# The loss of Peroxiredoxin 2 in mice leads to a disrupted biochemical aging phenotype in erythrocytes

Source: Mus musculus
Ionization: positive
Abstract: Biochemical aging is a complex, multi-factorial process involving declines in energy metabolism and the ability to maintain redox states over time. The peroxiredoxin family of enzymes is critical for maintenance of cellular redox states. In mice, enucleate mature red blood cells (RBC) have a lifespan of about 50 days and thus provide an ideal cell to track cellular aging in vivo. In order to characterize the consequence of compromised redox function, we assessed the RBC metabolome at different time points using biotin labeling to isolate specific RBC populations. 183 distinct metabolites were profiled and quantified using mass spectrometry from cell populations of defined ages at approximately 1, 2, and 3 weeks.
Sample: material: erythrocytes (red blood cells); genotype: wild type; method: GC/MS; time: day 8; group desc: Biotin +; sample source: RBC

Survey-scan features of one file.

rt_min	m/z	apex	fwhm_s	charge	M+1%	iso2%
3.02	235.3	4.1e5	2	-	-	-
3.03	186.1	2.4e7	2	-	-	-
3.03	114.2	2.0e6	2	-	-	-
3.03	185.1	7.6e6	2	-	-	-
3.03	113.4	6.3e6	2	-	-	-
3.03	255.8	2.0e6	2	-	-	-
3.03	128.5	6.2e5	1	-	-	-
3.04	167.1	1.1e6	2	-	-	-
3.06	72.9	1.9e8	1	-	-	-
3.06	221.0	6.3e7	1	1	19	11
3.06	205.1	4.6e6	1	1	24	27
3.06	95.0	7.2e5	1	-	-	-
3.06	225.1	3.5e5	1	-	-	-
3.06	219.0	7.0e5	1	-	-	-
3.06	204.1	3.8e5	1	-	-	-
3.07	187.4	2.0e6	2	-	-	-
3.09	146.2	3.6e5	2	-	-	-
3.11	71.9	4.1e6	2	-	-	-
3.11	149.1	2.8e5	1	-	-	-
3.12	130.2	2.7e6	2	-	-	-
3.12	144.2	1.1e6	1	-	-	-
3.12	129.2	3.1e5	2	-	-	-
3.14	186.9	2.8e5	2	-	-	-
3.15	151.1	1.0e6	1	1	20	-
3.15	244.1	4.7e5	1	1	19	8
3.18	147.1	7.1e6	1	1	17	8
3.18	153.0	4.1e6	1	1	15	-
3.18	155.0	1.3e6	1	1	15	6
3.18	66.0	8.3e5	1	1	8	9
3.18	181.2	6.2e5	1	1	22	-
3.18	131.1	5.6e5	1	-	-	-
3.18	146.1	5.0e5	2	-	-	-
3.18	152.1	3.6e5	2	-	-	-
3.18	65.3	3.2e5	2	-	-	-
3.18	93.0	2.9e5	1	-	-	-
3.18	52.1	2.7e5	1	-	-	-
3.19	89.1	7.1e5	1	1	8	-
3.19	56.1	4.2e5	1	-	-	-
3.20	116.1	5.9e5	1	-	-	-
3.24	71.5	3.5e5	1	-	-	-
3.28	149.1	3.2e5	1	-	-	-
3.29	187.7	3.0e5	1	-	-	-
3.29	151.1	5.2e5	1	1	16	-
3.30	56.1	8.1e5	1	-	-	-
3.30	69.0	6.0e5	1	-	-	-
3.30	144.1	4.4e5	1	-	-	-
3.31	59.1	4.4e5	2	1	9	-
3.31	204.2	3.2e5	1	1	23	-
3.31	100.0	2.7e5	2	-	-	-
3.32	89.1	8.6e5	2	1	12	7
3.35	143.0	4.1e5	1	-	-	-
3.38	147.1	8.5e6	1	1	14	7
3.38	188.1	9.1e5	1	-	-	-
3.38	203.2	7.5e5	1	1	21	-
3.38	65.9	7.3e5	2	-	-	-
3.38	114.0	4.9e5	1	-	-	-
3.38	145.3	3.7e5	2	-	-	-
3.38	146.5	5.5e5	3	-	-	-
3.38	145.8	5.1e5	2	-	-	-
3.38	66.3	4.7e5	2	-	-	-
3.38	131.2	4.2e5	1	-	-	-
3.39	120.0	2.9e5	2	1	14	-
3.39	170.2	2.9e5	1	1	18	-
3.40	58.1	9.4e6	1	-	-	-
3.40	101.0	7.3e6	1	-	-	-
3.40	86.1	3.2e6	1	1	6	-
3.40	72.1	2.8e6	2	-	-	-
3.40	56.1	8.7e5	2	-	-	-
3.40	57.1	5.3e5	2	-	-	-
3.41	73.0	2.2e7	2	1	12	25
3.41	144.1	1.0e7	1	1	14	4
3.41	159.1	6.4e6	1	1	15	4
3.41	116.1	4.5e6	1	1	11	4
3.41	69.1	2.5e6	2	-	-	-
3.41	158.2	2.2e6	1	-	-	-
3.41	59.1	2.0e6	1	-	-	-
3.41	68.1	1.0e6	1	-	-	-
3.41	143.1	9.6e5	1	-	-	-
3.41	100.0	9.6e5	2	-	-	-
3.41	115.1	5.0e5	2	-	-	-
3.41	61.1	4.9e5	1	-	-	-
3.41	60.1	4.8e5	1	-	-	-
3.41	131.1	4.4e5	1	-	-	-
3.41	64.3	4.1e5	1	-	-	-
3.42	70.0	1.8e7	1	1	8	-
3.42	102.1	3.5e6	1	1	14	5
3.42	55.1	5.2e5	2	-	-	-
3.42	142.2	4.2e5	2	-	-	-
3.42	54.1	2.9e5	2	-	-	-
3.45	130.1	3.4e6	1	1	13	5
3.45	158.2	4.9e5	1	-	-	-
3.45	59.1	4.6e5	2	-	-	-
3.45	71.7	4.0e5	1	-	-	-
3.50	174.2	1.7e7	1	1	17	9
3.50	100.0	1.5e7	1	1	12	5
3.50	73.0	1.4e7	1	1	8	-
3.50	59.1	5.1e6	1	1	10	3
3.50	86.1	3.0e6	1	1	13	5
3.50	130.1	1.7e6	1	-	-	-
3.50	172.9	1.2e6	1	-	-	-
